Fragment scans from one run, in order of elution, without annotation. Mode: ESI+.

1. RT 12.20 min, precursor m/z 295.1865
[183.056, 88], [232.859, 100], [233.930, 7], [237.251, 6]
[252.246, 8], [262.222, 6], [263.275, 24], [264.298, 9]
[265.283, 9], [267.200, 6]

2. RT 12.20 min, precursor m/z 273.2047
[111.062, 4], [129.053, 7], [143.075, 80], [161.076, 100]
[230.205, 5], [241.211, 18]

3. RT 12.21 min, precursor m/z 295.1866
[183.039, 58], [218.969, 4], [232.908, 100], [233.922, 6]
[251.230, 8], [252.239, 6], [263.314, 23], [264.267, 6]
[265.208, 12], [266.251, 4], [267.228, 5], [277.290, 24]

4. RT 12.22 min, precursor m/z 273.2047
[129.063, 6], [143.064, 73], [161.076, 100], [229.232, 4]
[230.180, 4], [241.182, 14]

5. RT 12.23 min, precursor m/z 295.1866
[183.063, 28], [232.916, 100], [233.971, 7], [250.157, 4]
[251.084, 11], [252.206, 5], [263.312, 28], [265.234, 13]
[277.323, 30], [278.322, 5], [280.308, 5]

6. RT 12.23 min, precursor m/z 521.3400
[443.524, 4], [503.509, 100], [504.330, 11]

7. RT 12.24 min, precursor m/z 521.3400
[502.679, 100], [503.538, 61]

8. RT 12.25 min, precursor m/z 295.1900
[183.064, 10], [218.932, 6], [232.903, 100], [233.939, 9]
[238.289, 5], [245.282, 4], [251.161, 8], [252.225, 5]
[253.256, 6], [263.284, 16], [264.253, 7], [265.167, 11]
[267.263, 4], [280.294, 4]

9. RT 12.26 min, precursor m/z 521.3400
[502.724, 100], [503.463, 28]

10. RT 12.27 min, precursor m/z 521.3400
[502.665, 100], [503.450, 43]

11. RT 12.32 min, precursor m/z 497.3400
[184.080, 100], [185.075, 16], [478.402, 60], [479.383, 61]

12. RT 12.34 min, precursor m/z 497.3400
[184.129, 100], [185.100, 13], [478.452, 95], [479.415, 76]

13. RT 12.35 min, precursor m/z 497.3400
[185.185, 4], [478.683, 100]

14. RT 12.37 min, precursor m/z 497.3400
[478.323, 42], [479.046, 100], [479.837, 34]

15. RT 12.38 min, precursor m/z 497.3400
[185.080, 12], [479.407, 100]

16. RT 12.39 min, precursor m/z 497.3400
[184.133, 29], [478.659, 100], [479.415, 27]

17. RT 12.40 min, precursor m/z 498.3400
[184.121, 22], [185.097, 8], [479.524, 100], [480.366, 36]

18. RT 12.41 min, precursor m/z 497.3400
[184.089, 100], [185.076, 7], [479.422, 86]

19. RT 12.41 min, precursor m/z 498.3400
[184.079, 40], [185.078, 15], [186.053, 6], [479.420, 100]
[480.379, 81]

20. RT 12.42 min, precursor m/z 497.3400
[184.101, 100], [185.075, 9], [479.426, 98]

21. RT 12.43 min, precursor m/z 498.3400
[184.077, 38], [185.074, 14], [186.089, 6], [479.431, 100]
[480.381, 76]

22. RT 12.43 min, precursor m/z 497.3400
[184.056, 36], [478.474, 100], [479.395, 49]

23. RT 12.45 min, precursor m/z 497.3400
[184.107, 45], [185.084, 4], [478.435, 100], [479.358, 60]

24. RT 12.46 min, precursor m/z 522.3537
[504.480, 100], [505.119, 46]

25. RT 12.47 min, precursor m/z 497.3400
[184.105, 40], [478.435, 100], [479.370, 53]

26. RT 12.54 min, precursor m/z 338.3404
[114.146, 34], [121.156, 40], [123.164, 45], [125.154, 47]
[128.149, 38], [135.143, 72], [137.174, 59], [149.172, 100]
[150.138, 40], [151.140, 31], [153.184, 41], [156.191, 49]
[164.187, 25], [167.179, 30], [170.178, 46], [177.211, 58]
[195.229, 26], [198.217, 61], [212.230, 63], [219.267, 37]
[233.252, 32], [240.297, 58], [254.322, 65], [279.185, 54]
[280.340, 30], [295.291, 25], [296.345, 33], [311.111, 60]

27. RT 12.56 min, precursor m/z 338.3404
[111.149, 80], [114.150, 40], [139.160, 50], [142.173, 42]
[149.191, 100], [156.195, 53], [163.193, 94], [164.201, 36]
[170.197, 61], [177.195, 70], [184.179, 54], [191.204, 59]
[198.186, 72], [199.221, 35], [205.227, 42], [206.213, 33]
[207.237, 33], [209.222, 44], [212.264, 69], [233.294, 37]
[241.300, 52], [269.332, 70], [279.129, 56], [280.338, 35]
[283.328, 54], [295.180, 39], [305.062, 36], [311.068, 96]

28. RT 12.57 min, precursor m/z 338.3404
[111.143, 77], [123.160, 54], [125.157, 55], [128.121, 50]
[135.149, 90], [139.176, 51], [142.053, 55], [149.160, 100]
[151.159, 44], [153.191, 41], [163.179, 91], [170.184, 57]
[177.188, 75], [184.195, 56], [185.158, 40], [191.210, 66]
[198.179, 73], [205.223, 53], [212.246, 67], [219.263, 54]
[226.236, 79], [227.246, 50], [240.281, 83], [279.111, 60]
[282.327, 64], [295.086, 41], [311.052, 82], [320.686, 66]

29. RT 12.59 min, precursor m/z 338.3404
[109.132, 68], [123.160, 56], [128.130, 51], [135.120, 78]
[139.158, 39], [142.104, 42], [149.138, 85], [150.142, 41]
[153.123, 43], [156.144, 42], [163.165, 100], [170.178, 45]
[177.147, 62], [184.167, 60], [191.158, 44], [198.176, 48]
[205.198, 57], [212.201, 55], [219.225, 48], [226.258, 73]
[227.268, 45], [240.260, 74], [241.288, 56], [254.299, 68]
[255.307, 54], [268.334, 69], [279.239, 59], [311.040, 88]

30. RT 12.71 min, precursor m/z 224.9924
[167.056, 12], [168.146, 52], [181.036, 43], [193.088, 5]
[194.987, 18], [196.972, 100], [210.119, 6]

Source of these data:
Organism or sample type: Homo sapiens
Mass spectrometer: LTQ Orbitrap Velos (Thermo Scientific)
Material: maternal plasma
Title: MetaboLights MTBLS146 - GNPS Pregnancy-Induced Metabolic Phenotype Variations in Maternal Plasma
